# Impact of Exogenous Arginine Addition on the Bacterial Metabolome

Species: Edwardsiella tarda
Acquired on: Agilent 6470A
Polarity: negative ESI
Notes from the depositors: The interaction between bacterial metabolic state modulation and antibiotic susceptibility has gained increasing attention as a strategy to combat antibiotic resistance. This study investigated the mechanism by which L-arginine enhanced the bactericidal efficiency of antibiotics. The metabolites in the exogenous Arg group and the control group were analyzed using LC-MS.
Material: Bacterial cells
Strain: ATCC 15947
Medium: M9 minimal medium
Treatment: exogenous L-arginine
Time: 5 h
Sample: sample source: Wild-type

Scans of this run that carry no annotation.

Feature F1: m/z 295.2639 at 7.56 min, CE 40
mz=295.264 int=100 / mz=266.986 int=4 / mz=254.985 int=6 / mz=228.990 int=3 /
mz=226.992 int=3 / mz=226.966 int=6 / mz=206.986 int=3 / mz=178.991 int=3 /
mz=159.979 int=7 / mz=158.977 int=51 / mz=131.983 int=2 / mz=130.982 int=28 /
mz=114.987 int=9 / mz=102.987 int=4

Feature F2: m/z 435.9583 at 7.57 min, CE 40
mz=435.959 int=8 / mz=311.973 int=10 / mz=269.213 int=6 / mz=268.236 int=18 /
mz=267.232 int=100 / mz=267.197 int=12 / mz=218.921 int=20 / mz=167.010 int=8 /
mz=110.984 int=6 / mz=80.964 int=4 / mz=78.958 int=13

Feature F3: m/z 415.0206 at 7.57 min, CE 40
mz=374.992 int=20 / mz=328.985 int=21 / mz=250.996 int=16 / mz=219.893 int=100 /
mz=215.147 int=16 / mz=177.126 int=14 / mz=78.958 int=18

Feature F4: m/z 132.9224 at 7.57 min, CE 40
mz=132.922 int=12 / mz=117.917 int=5 / mz=116.920 int=8 / mz=115.920 int=100

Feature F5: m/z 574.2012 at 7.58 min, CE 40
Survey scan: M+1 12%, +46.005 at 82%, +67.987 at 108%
mz=258.959 int=4 / mz=242.212 int=5 / mz=228.949 int=6 / mz=186.938 int=100 /
mz=118.950 int=4 / mz=96.969 int=6 / mz=78.958 int=56 / mz=58.029 int=11

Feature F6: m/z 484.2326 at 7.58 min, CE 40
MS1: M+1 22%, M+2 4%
mz=484.232 int=45 / mz=96.968 int=7 / mz=78.958 int=100

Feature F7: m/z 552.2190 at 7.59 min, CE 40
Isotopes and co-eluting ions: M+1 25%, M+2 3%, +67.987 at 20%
mz=484.231 int=54 / mz=96.968 int=9 / mz=78.958 int=100

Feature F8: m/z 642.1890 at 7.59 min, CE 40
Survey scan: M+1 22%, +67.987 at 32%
mz=616.186 int=5 / mz=425.824 int=6 / mz=296.938 int=11 / mz=254.926 int=88 /
mz=228.951 int=13 / mz=226.932 int=10 / mz=186.938 int=100 / mz=180.226 int=5 /
mz=160.961 int=10 / mz=146.946 int=6 / mz=78.958 int=71 / mz=58.029 int=5

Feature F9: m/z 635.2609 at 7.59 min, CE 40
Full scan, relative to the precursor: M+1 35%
mz=635.261 int=34 / mz=555.360 int=4 / mz=477.754 int=5 / mz=407.220 int=15 /
mz=253.217 int=6 / mz=218.995 int=13 / mz=218.968 int=17 / mz=171.005 int=42 /
mz=158.977 int=6 / mz=152.995 int=71 / mz=133.013 int=4 / mz=96.968 int=7 /
mz=78.958 int=100

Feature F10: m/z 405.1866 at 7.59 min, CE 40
mz=364.986 int=15 / mz=337.201 int=39 / mz=285.228 int=10 / mz=281.003 int=16 /
mz=276.990 int=9 / mz=269.212 int=46 / mz=268.868 int=22 / mz=260.997 int=12 /
mz=240.990 int=16 / mz=218.030 int=100 / mz=217.830 int=10 / mz=200.879 int=29 /
mz=112.984 int=33 / mz=100.039 int=23

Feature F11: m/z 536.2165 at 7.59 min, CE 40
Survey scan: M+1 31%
mz=420.470 int=8 / mz=224.835 int=14 / mz=224.812 int=6 / mz=218.242 int=6 /
mz=218.061 int=14 / mz=218.019 int=26 / mz=130.943 int=54 / mz=116.928 int=13 /
mz=115.919 int=100 / mz=100.932 int=24 / mz=78.958 int=10

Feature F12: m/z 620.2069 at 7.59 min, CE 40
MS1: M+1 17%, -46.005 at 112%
mz=579.967 int=10 / mz=484.231 int=14 / mz=258.958 int=13 / mz=228.949 int=15 /
mz=186.938 int=83 / mz=96.968 int=12 / mz=78.958 int=100

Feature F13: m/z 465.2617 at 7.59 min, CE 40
mz=397.219 int=24 / mz=297.272 int=32 / mz=297.240 int=100 / mz=296.268 int=16 /
mz=295.264 int=24 / mz=279.233 int=12 / mz=269.211 int=11 / mz=268.237 int=14 /
mz=217.824 int=31 / mz=217.796 int=36 / mz=200.173 int=30 / mz=199.169 int=15 /
mz=110.984 int=13 / mz=78.958 int=22

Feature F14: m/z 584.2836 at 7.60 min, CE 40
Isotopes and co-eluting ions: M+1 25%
mz=584.282 int=27 / mz=544.986 int=6 / mz=422.231 int=30 / mz=277.103 int=6 /
mz=268.058 int=7 / mz=242.941 int=8 / mz=225.185 int=100 / mz=219.007 int=17 /
mz=218.980 int=32 / mz=196.895 int=12 / mz=196.038 int=7 / mz=174.956 int=15 /
mz=152.995 int=25 / mz=78.958 int=29

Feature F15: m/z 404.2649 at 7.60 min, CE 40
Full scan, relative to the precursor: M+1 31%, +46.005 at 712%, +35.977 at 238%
mz=284.222 int=38 / mz=268.868 int=10 / mz=217.751 int=100 / mz=200.881 int=20 /
mz=183.174 int=12 / mz=131.943 int=10 / mz=112.984 int=13 / mz=100.039 int=85 /
mz=66.960 int=7 / mz=65.920 int=7 / mz=59.053 int=7

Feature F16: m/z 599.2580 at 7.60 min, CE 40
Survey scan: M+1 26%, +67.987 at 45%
mz=531.273 int=26 / mz=463.283 int=66 / mz=434.478 int=15 / mz=402.325 int=14 /
mz=396.212 int=16 / mz=295.264 int=91 / mz=221.236 int=12 / mz=218.847 int=100 /
mz=218.821 int=29 / mz=199.171 int=17 / mz=174.956 int=23 / mz=119.070 int=15 /
mz=78.958 int=27 / mz=67.065 int=13

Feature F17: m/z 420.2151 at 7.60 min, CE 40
mz=420.217 int=44 / mz=399.985 int=14 / mz=374.247 int=13 / mz=358.013 int=15 /
mz=339.333 int=12 / mz=253.217 int=86 / mz=223.170 int=100 / mz=196.037 int=15 /
mz=181.017 int=12 / mz=166.960 int=11 / mz=152.995 int=25 / mz=148.956 int=12 /
mz=78.958 int=41 / mz=59.013 int=14

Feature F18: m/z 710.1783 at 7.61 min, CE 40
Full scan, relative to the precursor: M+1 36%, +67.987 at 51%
mz=642.188 int=15 / mz=479.985 int=17 / mz=254.926 int=78 / mz=228.949 int=12 /
mz=195.952 int=10 / mz=186.938 int=100 / mz=165.188 int=10 / mz=78.958 int=78

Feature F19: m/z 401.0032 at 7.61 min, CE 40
mz=380.998 int=17 / mz=360.990 int=26 / mz=340.988 int=33 / mz=256.984 int=16 /
mz=219.785 int=100 / mz=112.984 int=33

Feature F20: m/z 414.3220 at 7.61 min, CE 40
mz=374.992 int=66 / mz=224.831 int=76 / mz=219.020 int=46 / mz=218.896 int=100 /
mz=218.848 int=52 / mz=98.112 int=43

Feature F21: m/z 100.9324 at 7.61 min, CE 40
mz=100.933 int=100 / mz=86.000 int=5 / mz=83.929 int=1 / mz=62.913 int=1 /
mz=57.033 int=1 / mz=51.921 int=1

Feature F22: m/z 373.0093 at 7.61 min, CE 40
mz=358.995 int=13 / mz=357.014 int=100 / mz=352.989 int=15 / mz=304.987 int=7 /
mz=304.915 int=14 / mz=282.997 int=9 / mz=266.961 int=7 / mz=264.988 int=8 /
mz=248.995 int=11 / mz=228.989 int=8 / mz=225.008 int=49 / mz=208.976 int=35 /
mz=174.956 int=15 / mz=146.961 int=12

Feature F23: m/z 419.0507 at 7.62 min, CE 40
mz=398.988 int=25 / mz=378.984 int=22 / mz=373.048 int=39 / mz=357.016 int=33 /
mz=345.784 int=19 / mz=327.796 int=15 / mz=312.105 int=15 / mz=294.984 int=18 /
mz=228.996 int=16 / mz=225.009 int=16 / mz=219.981 int=100 / mz=151.829 int=14

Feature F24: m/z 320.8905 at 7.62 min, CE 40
mz=300.990 int=19 / mz=280.980 int=9 / mz=254.987 int=11 / mz=252.989 int=14 /
mz=240.991 int=12 / mz=218.826 int=33 / mz=218.799 int=38 / mz=216.989 int=13 /
mz=214.992 int=11 / mz=206.899 int=9 / mz=138.022 int=13 / mz=116.927 int=100 /
mz=106.979 int=9 / mz=79.956 int=39

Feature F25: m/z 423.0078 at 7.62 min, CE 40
mz=402.983 int=14 / mz=344.147 int=8 / mz=305.943 int=9 / mz=278.986 int=18 /
mz=255.233 int=17 / mz=254.221 int=27 / mz=227.201 int=14 / mz=226.189 int=16 /
mz=225.185 int=100 / mz=218.212 int=13 / mz=218.186 int=77 / mz=186.997 int=9 /
mz=152.995 int=20 / mz=78.958 int=29

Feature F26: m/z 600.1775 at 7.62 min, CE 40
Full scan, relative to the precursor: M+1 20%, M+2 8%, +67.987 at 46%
mz=464.202 int=20 / mz=396.215 int=59 / mz=269.806 int=4 / mz=253.168 int=5 /
mz=199.170 int=100 / mz=196.038 int=13 / mz=168.070 int=5 / mz=112.984 int=15 /
mz=78.958 int=16 / mz=60.080 int=4

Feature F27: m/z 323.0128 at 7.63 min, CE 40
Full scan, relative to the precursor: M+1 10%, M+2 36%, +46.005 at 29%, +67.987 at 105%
mz=302.987 int=77 / mz=298.243 int=18 / mz=282.979 int=21 / mz=262.992 int=21 /
mz=260.043 int=20 / mz=242.985 int=18 / mz=234.999 int=20 / mz=220.232 int=100 /
mz=216.989 int=24 / mz=178.992 int=26 / mz=163.004 int=18

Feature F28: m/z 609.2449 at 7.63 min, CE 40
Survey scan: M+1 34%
mz=609.251 int=28 / mz=531.290 int=13 / mz=224.833 int=18 / mz=171.006 int=33 /
mz=167.088 int=10 / mz=158.910 int=12 / mz=152.995 int=71 / mz=78.958 int=100

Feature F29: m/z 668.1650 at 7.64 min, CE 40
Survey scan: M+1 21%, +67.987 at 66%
mz=464.205 int=37 / mz=396.215 int=39 / mz=315.339 int=8 / mz=219.991 int=49 /
mz=199.169 int=100 / mz=196.037 int=14 / mz=170.078 int=8 / mz=112.984 int=41 /
mz=78.958 int=19 / mz=55.900 int=7

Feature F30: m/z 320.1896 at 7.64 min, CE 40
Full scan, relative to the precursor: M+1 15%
mz=320.190 int=100 / mz=254.984 int=6 / mz=252.222 int=5 / mz=240.986 int=5 /
mz=212.202 int=4 / mz=168.812 int=5 / mz=138.022 int=11 / mz=116.927 int=34 /
mz=106.979 int=9 / mz=83.996 int=3 / mz=80.964 int=6 / mz=79.956 int=29 /
mz=76.977 int=4

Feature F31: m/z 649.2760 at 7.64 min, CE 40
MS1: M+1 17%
mz=649.282 int=33 / mz=458.686 int=12 / mz=421.237 int=13 / mz=250.916 int=11 /
mz=224.830 int=15 / mz=191.837 int=12 / mz=171.006 int=36 / mz=163.991 int=12 /
mz=152.995 int=67 / mz=104.953 int=13 / mz=78.958 int=100

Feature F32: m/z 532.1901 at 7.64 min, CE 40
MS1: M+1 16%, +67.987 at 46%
mz=464.284 int=13 / mz=464.204 int=19 / mz=396.215 int=58 / mz=296.267 int=14 /
mz=267.234 int=7 / mz=199.170 int=100 / mz=196.037 int=12 / mz=140.011 int=4 /
mz=78.958 int=12

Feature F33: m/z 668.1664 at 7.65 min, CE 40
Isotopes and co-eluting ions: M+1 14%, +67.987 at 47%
mz=464.203 int=33 / mz=396.215 int=30 / mz=217.897 int=33 / mz=217.870 int=61 /
mz=199.170 int=100 / mz=196.038 int=10 / mz=112.984 int=34 / mz=78.958 int=17

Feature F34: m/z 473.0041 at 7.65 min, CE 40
mz=440.693 int=8 / mz=412.988 int=12 / mz=305.369 int=9 / mz=225.212 int=9 /
mz=218.187 int=100 / mz=200.880 int=17 / mz=132.008 int=8 / mz=103.122 int=7 /
mz=89.005 int=8 / mz=74.061 int=7 / mz=59.058 int=11 / mz=51.954 int=8

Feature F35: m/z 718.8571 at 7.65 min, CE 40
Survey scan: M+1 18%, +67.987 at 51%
mz=546.353 int=10 / mz=482.102 int=11 / mz=473.748 int=11 / mz=383.743 int=11 /
mz=378.920 int=25 / mz=310.928 int=18 / mz=242.944 int=33 / mz=224.843 int=15 /
mz=224.822 int=12 / mz=208.822 int=12 / mz=174.955 int=100 / mz=146.961 int=45

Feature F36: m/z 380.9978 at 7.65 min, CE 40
mz=381.000 int=59 / mz=360.993 int=23 / mz=344.243 int=12 / mz=340.986 int=17 /
mz=304.105 int=12 / mz=300.991 int=21 / mz=219.062 int=100 / mz=186.232 int=12 /
mz=176.960 int=17 / mz=176.871 int=14 / mz=152.995 int=38 / mz=78.958 int=22 /
mz=70.093 int=12 / mz=58.991 int=12

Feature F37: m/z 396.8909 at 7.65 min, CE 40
mz=200.173 int=11 / mz=199.170 int=100 / mz=196.037 int=9 / mz=78.958 int=12

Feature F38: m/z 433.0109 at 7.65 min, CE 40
mz=356.927 int=9 / mz=352.987 int=14 / mz=284.976 int=16 / mz=240.991 int=11 /
mz=218.191 int=100 / mz=218.166 int=16 / mz=62.971 int=10

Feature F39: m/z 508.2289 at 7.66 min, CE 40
mz=440.241 int=78 / mz=336.904 int=15 / mz=311.225 int=18 / mz=285.975 int=34 /
mz=284.974 int=32 / mz=269.944 int=18 / mz=251.201 int=24 / mz=243.197 int=53 /
mz=227.202 int=16 / mz=219.744 int=46 / mz=196.037 int=32 / mz=152.994 int=19 /
mz=78.958 int=33 / mz=59.013 int=100

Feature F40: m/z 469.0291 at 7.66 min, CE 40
mz=448.993 int=9 / mz=428.980 int=10 / mz=284.997 int=12 / mz=218.190 int=100 /
mz=208.018 int=10 / mz=112.985 int=22 / mz=97.014 int=9 / mz=78.958 int=10

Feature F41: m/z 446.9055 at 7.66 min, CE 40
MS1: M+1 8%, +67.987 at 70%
mz=310.932 int=6 / mz=242.943 int=49 / mz=174.955 int=100 / mz=146.960 int=51

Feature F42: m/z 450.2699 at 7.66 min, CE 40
mz=323.035 int=19 / mz=284.225 int=49 / mz=283.264 int=24 / mz=282.253 int=20 /
mz=253.218 int=92 / mz=219.762 int=91 / mz=124.166 int=16 / mz=100.039 int=36 /
mz=96.959 int=100

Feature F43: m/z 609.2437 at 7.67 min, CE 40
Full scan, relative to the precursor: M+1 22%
mz=609.250 int=17 / mz=558.696 int=10 / mz=506.958 int=9 / mz=440.909 int=9 /
mz=322.765 int=8 / mz=265.037 int=9 / mz=218.193 int=100 / mz=201.786 int=8 /
mz=171.006 int=23 / mz=152.994 int=51 / mz=139.083 int=8 / mz=78.958 int=93 /
mz=58.057 int=8

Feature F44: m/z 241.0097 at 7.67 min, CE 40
mz=241.013 int=18 / mz=221.005 int=18 / mz=220.984 int=23 / mz=218.273 int=88 /
mz=218.247 int=26 / mz=200.997 int=14 / mz=192.990 int=13 / mz=154.992 int=29 /
mz=116.995 int=10 / mz=110.975 int=43 / mz=104.953 int=100

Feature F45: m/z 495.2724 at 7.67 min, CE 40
mz=495.275 int=52 / mz=298.247 int=23 / mz=290.948 int=25 / mz=267.232 int=100 /
mz=248.119 int=15 / mz=224.848 int=20 / mz=224.826 int=24 / mz=222.962 int=19 /
mz=218.279 int=32 / mz=218.234 int=23 / mz=154.973 int=19 / mz=152.995 int=35 /
mz=112.985 int=55 / mz=78.958 int=36

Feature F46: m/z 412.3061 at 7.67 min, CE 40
mz=220.295 int=100 / mz=220.275 int=18 / mz=207.898 int=17 / mz=202.035 int=18 /
mz=62.404 int=16

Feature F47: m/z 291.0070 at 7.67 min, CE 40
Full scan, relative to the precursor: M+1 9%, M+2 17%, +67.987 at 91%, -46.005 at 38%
mz=270.978 int=45 / mz=250.993 int=71 / mz=240.215 int=27 / mz=230.986 int=41 /
mz=207.005 int=59 / mz=204.988 int=79 / mz=202.991 int=41 / mz=186.998 int=89 /
mz=166.991 int=46 / mz=122.964 int=26 / mz=116.995 int=37 / mz=112.984 int=100 /
mz=86.985 int=33 / mz=78.958 int=30

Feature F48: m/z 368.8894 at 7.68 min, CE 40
mz=328.985 int=15 / mz=301.257 int=13 / mz=300.254 int=100 / mz=264.993 int=6 /
mz=237.201 int=6 / mz=232.915 int=17 / mz=220.897 int=27 / mz=174.955 int=12 /
mz=171.102 int=8 / mz=164.926 int=31 / mz=146.960 int=6 / mz=136.931 int=12

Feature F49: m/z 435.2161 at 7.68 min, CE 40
mz=267.232 int=100 / mz=267.198 int=12 / mz=185.021 int=5 / mz=167.011 int=5 /
mz=110.984 int=6 / mz=78.958 int=10

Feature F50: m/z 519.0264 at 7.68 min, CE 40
mz=414.388 int=17 / mz=224.834 int=30 / mz=224.810 int=20 / mz=218.167 int=21 /
mz=218.129 int=39 / mz=218.121 int=40 / mz=218.085 int=28 / mz=144.826 int=19 /
mz=134.046 int=100 / mz=120.154 int=17 / mz=78.958 int=41

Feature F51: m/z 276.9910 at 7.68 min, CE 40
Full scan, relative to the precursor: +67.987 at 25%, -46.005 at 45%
mz=256.983 int=35 / mz=236.996 int=23 / mz=228.990 int=35 / mz=219.018 int=100 /
mz=216.989 int=32 / mz=212.996 int=22 / mz=209.003 int=28 / mz=205.160 int=31 /
mz=192.989 int=53 / mz=172.987 int=11 / mz=125.969 int=11 / mz=82.013 int=11 /
mz=54.054 int=13

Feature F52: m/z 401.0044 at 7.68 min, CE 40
mz=380.995 int=27 / mz=340.984 int=33 / mz=246.888 int=17 / mz=244.817 int=16 /
mz=228.988 int=21 / mz=219.084 int=58 / mz=219.057 int=100 / mz=162.829 int=17 /
mz=128.916 int=18 / mz=125.997 int=16 / mz=112.984 int=48

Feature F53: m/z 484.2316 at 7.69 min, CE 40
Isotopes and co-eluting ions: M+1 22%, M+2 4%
mz=484.232 int=46 / mz=96.968 int=7 / mz=78.958 int=100

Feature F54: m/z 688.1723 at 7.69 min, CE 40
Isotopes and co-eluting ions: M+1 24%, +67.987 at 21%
mz=688.176 int=37 / mz=574.163 int=12 / mz=360.922 int=14 / mz=304.934 int=13 /
mz=304.893 int=13 / mz=286.879 int=19 / mz=230.855 int=17 / mz=218.923 int=100 /
mz=196.037 int=15 / mz=100.019 int=9 / mz=78.958 int=23 / mz=78.004 int=9

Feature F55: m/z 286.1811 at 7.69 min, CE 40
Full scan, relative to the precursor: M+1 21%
mz=286.181 int=100 / mz=266.986 int=29 / mz=247.000 int=9 / mz=246.184 int=6 /
mz=224.835 int=7 / mz=216.989 int=8 / mz=183.912 int=8 / mz=182.986 int=9 /
mz=173.047 int=16 / mz=172.100 int=5 / mz=154.991 int=8 / mz=78.958 int=31 /
mz=75.043 int=6

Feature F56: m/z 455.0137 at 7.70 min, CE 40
mz=405.235 int=36 / mz=290.986 int=40 / mz=287.222 int=36 / mz=286.247 int=65 /
mz=227.201 int=100 / mz=114.989 int=37 / mz=112.984 int=68 / mz=96.092 int=32 /
mz=78.958 int=34

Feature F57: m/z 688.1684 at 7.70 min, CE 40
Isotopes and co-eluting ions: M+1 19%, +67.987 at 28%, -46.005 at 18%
mz=688.178 int=77 / mz=359.910 int=47 / mz=304.892 int=98 / mz=286.882 int=85 /
mz=230.856 int=40 / mz=196.038 int=53 / mz=146.960 int=35 / mz=78.958 int=100 /
mz=78.953 int=41

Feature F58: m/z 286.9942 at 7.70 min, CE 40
mz=286.992 int=79 / mz=266.984 int=100 / mz=246.999 int=35 / mz=226.992 int=27 /
mz=218.985 int=16 / mz=216.989 int=23 / mz=190.992 int=19 / mz=182.986 int=27 /
mz=178.991 int=22 / mz=170.987 int=12 / mz=154.992 int=17 / mz=140.995 int=15 /
mz=116.995 int=19 / mz=78.958 int=12

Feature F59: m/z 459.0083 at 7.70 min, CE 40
mz=438.990 int=72 / mz=426.297 int=46 / mz=224.835 int=100 / mz=224.814 int=61 /
mz=198.072 int=44 / mz=140.981 int=43 / mz=61.039 int=45 / mz=56.962 int=40

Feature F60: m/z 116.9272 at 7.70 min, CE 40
mz=116.928 int=100 / mz=100.925 int=3 / mz=99.925 int=18

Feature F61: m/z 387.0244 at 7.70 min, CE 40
mz=366.980 int=44 / mz=307.196 int=39 / mz=263.011 int=60 / mz=221.132 int=100 /
mz=221.105 int=93 / mz=185.083 int=41 / mz=136.894 int=66 / mz=115.088 int=40 /
mz=114.989 int=92 / mz=112.985 int=77

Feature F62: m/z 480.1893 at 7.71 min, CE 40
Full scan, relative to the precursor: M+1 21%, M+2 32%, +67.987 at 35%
mz=480.190 int=29 / mz=422.232 int=34 / mz=379.188 int=5 / mz=283.228 int=13 /
mz=225.186 int=100 / mz=218.836 int=14 / mz=218.813 int=19 / mz=152.995 int=23 /
mz=78.958 int=17

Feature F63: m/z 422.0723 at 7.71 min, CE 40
mz=225.186 int=100

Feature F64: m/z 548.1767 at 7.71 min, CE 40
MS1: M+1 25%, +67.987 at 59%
mz=480.187 int=46 / mz=422.226 int=15 / mz=345.993 int=11 / mz=296.085 int=10 /
mz=225.186 int=100 / mz=219.141 int=86 / mz=117.954 int=11 / mz=102.955 int=15 /
mz=78.958 int=22 / mz=74.041 int=12

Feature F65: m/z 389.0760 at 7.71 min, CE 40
mz=389.076 int=25 / mz=368.993 int=28 / mz=328.987 int=31 / mz=299.027 int=100 /
mz=288.989 int=20 / mz=282.995 int=65 / mz=274.884 int=20 / mz=266.966 int=17 /
mz=224.824 int=36 / mz=219.153 int=26 / mz=219.105 int=26 / mz=208.977 int=56 /
mz=206.898 int=22 / mz=116.927 int=19

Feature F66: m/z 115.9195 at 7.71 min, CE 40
mz=115.920 int=100 / mz=100.925 int=1 / mz=99.925 int=31

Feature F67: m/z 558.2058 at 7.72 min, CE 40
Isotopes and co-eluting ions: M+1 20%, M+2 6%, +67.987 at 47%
mz=490.219 int=13 / mz=422.231 int=49 / mz=225.186 int=100 / mz=78.958 int=5

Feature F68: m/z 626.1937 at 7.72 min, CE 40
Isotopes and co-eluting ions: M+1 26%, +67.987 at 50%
mz=490.217 int=21 / mz=422.231 int=47 / mz=225.185 int=100 / mz=218.112 int=11 /
mz=112.984 int=12 / mz=78.958 int=6

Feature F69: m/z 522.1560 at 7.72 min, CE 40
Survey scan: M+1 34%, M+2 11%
mz=522.155 int=84 / mz=486.137 int=13 / mz=249.964 int=11 / mz=225.186 int=42 /
mz=196.894 int=27 / mz=180.899 int=12 / mz=179.891 int=25 / mz=178.884 int=14 /
mz=152.995 int=64 / mz=141.959 int=17 / mz=115.920 int=13 / mz=114.948 int=10 /
mz=112.984 int=29 / mz=78.958 int=100

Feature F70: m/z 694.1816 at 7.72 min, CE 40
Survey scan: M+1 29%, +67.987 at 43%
mz=490.218 int=33 / mz=422.230 int=36 / mz=225.185 int=100 / mz=112.984 int=25 /
mz=78.958 int=4

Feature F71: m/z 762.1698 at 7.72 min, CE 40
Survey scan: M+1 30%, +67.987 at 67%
mz=600.641 int=6 / mz=490.219 int=50 / mz=422.232 int=27 / mz=225.185 int=100 /
mz=218.871 int=8 / mz=218.839 int=20 / mz=218.816 int=28 / mz=218.796 int=6 /
mz=184.862 int=5 / mz=112.984 int=51 / mz=78.958 int=7

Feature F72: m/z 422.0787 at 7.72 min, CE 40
mz=225.186 int=100

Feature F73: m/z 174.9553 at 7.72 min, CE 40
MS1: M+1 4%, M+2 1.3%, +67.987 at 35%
mz=174.955 int=13 / mz=160.976 int=5 / mz=146.960 int=100 / mz=118.965 int=35

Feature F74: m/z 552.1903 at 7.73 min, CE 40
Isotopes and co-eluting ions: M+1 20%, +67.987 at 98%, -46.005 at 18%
mz=506.185 int=35 / mz=484.234 int=30 / mz=345.115 int=15 / mz=298.002 int=13 /
mz=196.038 int=21 / mz=164.926 int=16 / mz=152.995 int=8 / mz=149.829 int=4 /
mz=96.969 int=6 / mz=84.918 int=5 / mz=78.958 int=100

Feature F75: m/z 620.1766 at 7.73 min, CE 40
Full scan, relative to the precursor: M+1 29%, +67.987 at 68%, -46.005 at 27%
mz=506.183 int=66 / mz=357.011 int=10 / mz=355.144 int=12 / mz=345.114 int=18 /
mz=325.994 int=10 / mz=225.186 int=10 / mz=217.949 int=100 / mz=196.037 int=31 /
mz=174.955 int=18 / mz=164.926 int=21 / mz=146.960 int=10 / mz=112.869 int=9 /
mz=78.958 int=63

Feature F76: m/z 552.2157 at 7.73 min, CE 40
mz=506.182 int=30 / mz=484.232 int=31 / mz=345.115 int=14 / mz=298.001 int=23 /
mz=225.186 int=9 / mz=223.964 int=9 / mz=196.037 int=21 / mz=164.926 int=19 /
mz=152.995 int=10 / mz=143.190 int=5 / mz=106.914 int=4 / mz=78.958 int=100

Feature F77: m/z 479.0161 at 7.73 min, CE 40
mz=418.983 int=32 / mz=283.948 int=20 / mz=282.215 int=44 / mz=281.211 int=90 /
mz=274.885 int=50 / mz=225.186 int=88 / mz=218.826 int=100 / mz=218.799 int=68 /
mz=209.192 int=19 / mz=206.897 int=69 / mz=156.920 int=21 / mz=78.958 int=33 /
mz=65.909 int=19 / mz=59.013 int=42

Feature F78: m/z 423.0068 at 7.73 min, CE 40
mz=226.189 int=20 / mz=225.186 int=100 / mz=78.958 int=4

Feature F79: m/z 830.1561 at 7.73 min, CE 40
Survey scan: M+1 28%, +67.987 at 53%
mz=635.121 int=10 / mz=490.220 int=42 / mz=422.232 int=22 / mz=298.802 int=10 /
mz=248.961 int=17 / mz=225.185 int=100 / mz=224.834 int=15 / mz=224.811 int=10 /
mz=180.972 int=12 / mz=112.984 int=53 / mz=81.891 int=9 / mz=71.929 int=9

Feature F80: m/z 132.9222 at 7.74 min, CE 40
mz=132.922 int=11 / mz=117.917 int=6 / mz=116.919 int=8 / mz=115.920 int=100 /
mz=100.932 int=4

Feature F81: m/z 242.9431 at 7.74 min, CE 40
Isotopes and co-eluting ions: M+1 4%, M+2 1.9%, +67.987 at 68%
mz=174.955 int=100 / mz=146.960 int=70 / mz=118.965 int=17

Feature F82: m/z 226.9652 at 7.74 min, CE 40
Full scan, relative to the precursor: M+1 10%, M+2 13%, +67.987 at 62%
mz=206.987 int=6 / mz=187.001 int=4 / mz=178.992 int=7 / mz=162.998 int=9 /
mz=159.979 int=4 / mz=158.978 int=100 / mz=142.991 int=15 / mz=140.995 int=4 /
mz=130.982 int=74 / mz=114.988 int=18 / mz=102.987 int=12 / mz=92.995 int=5 /
mz=86.992 int=12 / mz=70.998 int=11

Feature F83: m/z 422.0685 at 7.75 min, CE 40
mz=225.186 int=100

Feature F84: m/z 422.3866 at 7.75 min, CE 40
mz=226.188 int=4 / mz=225.186 int=100

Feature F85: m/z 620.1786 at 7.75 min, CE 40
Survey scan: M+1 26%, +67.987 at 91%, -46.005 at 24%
mz=506.184 int=75 / mz=498.105 int=19 / mz=464.259 int=18 / mz=254.800 int=20 /
mz=224.851 int=25 / mz=224.828 int=28 / mz=215.985 int=18 / mz=196.037 int=28 /
mz=164.926 int=36 / mz=152.995 int=27 / mz=146.960 int=21 / mz=78.958 int=100

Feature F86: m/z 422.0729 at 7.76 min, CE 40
mz=225.186 int=100

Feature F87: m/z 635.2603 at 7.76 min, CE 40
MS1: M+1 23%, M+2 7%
mz=635.260 int=31 / mz=544.275 int=5 / mz=407.220 int=16 / mz=290.985 int=4 /
mz=253.217 int=6 / mz=171.005 int=43 / mz=158.977 int=5 / mz=152.995 int=66 /
mz=96.968 int=7 / mz=78.958 int=100

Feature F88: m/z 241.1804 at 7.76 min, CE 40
mz=241.181 int=93 / mz=221.004 int=22 / mz=220.984 int=36 / mz=200.996 int=18 /
mz=192.990 int=14 / mz=157.008 int=17 / mz=154.992 int=46 / mz=152.994 int=14 /
mz=152.979 int=11 / mz=137.001 int=14 / mz=110.975 int=58 / mz=104.953 int=100 /
mz=99.918 int=11 / mz=59.013 int=84

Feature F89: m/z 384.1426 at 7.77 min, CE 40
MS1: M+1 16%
mz=384.142 int=13 / mz=248.959 int=12 / mz=187.097 int=10 / mz=180.972 int=15 /
mz=125.096 int=10 / mz=112.984 int=100

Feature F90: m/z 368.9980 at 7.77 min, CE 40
mz=348.991 int=31 / mz=328.984 int=27 / mz=308.996 int=25 / mz=264.990 int=24 /
mz=221.197 int=79 / mz=174.955 int=48 / mz=172.106 int=34 / mz=171.102 int=100 /
mz=164.926 int=88 / mz=146.960 int=23 / mz=137.141 int=18 / mz=136.931 int=25 /
mz=108.052 int=17 / mz=78.958 int=33

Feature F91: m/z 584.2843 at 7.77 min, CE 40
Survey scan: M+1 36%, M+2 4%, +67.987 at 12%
mz=584.284 int=37 / mz=422.231 int=46 / mz=421.289 int=4 / mz=242.943 int=5 /
mz=225.185 int=100 / mz=196.038 int=14 / mz=174.955 int=6 / mz=152.995 int=18 /
mz=146.960 int=4 / mz=140.010 int=5 / mz=78.958 int=22
